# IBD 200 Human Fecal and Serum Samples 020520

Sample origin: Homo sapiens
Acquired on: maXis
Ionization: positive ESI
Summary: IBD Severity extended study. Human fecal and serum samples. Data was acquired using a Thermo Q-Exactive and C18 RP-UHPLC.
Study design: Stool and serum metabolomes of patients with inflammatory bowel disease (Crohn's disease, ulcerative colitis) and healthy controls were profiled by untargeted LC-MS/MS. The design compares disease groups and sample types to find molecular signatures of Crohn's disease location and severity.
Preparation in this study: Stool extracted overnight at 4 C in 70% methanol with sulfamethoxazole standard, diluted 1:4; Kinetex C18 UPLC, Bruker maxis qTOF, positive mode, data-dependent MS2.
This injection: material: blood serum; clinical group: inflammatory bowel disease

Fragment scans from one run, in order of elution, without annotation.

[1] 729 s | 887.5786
strong (>30%): 283.019 226.952
medium (5-30%): 605.553 627.529 158.963 284.024 628.532 606.549 362.927 822.597 430.911 821.647 631.562
weak (<5%): 420.886 498.908 608.877 404.907 285.019

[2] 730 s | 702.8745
strong (>30%): 226.951
medium (5-30%): 362.924 184.072 158.964 430.914 294.938
weak (<5%): 90.976 185.074 227.952 640.483 228.960 86.096 364.928 295.936

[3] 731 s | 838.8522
strong (>30%): 835.667 776.594 226.951 836.674 430.914 362.926 652.598 777.598 778.603 653.602
medium (5-30%): 184.072 86.096 90.978 654.614 779.611 566.884 158.965 768.594

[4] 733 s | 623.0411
strong (>30%): 540.006 558.014
medium (5-30%): 477.989 455.988 475.992 393.971 541.010 413.975 415.972 351.960
weak (<5%): 125.991 331.950 373.964 478.995 457.984
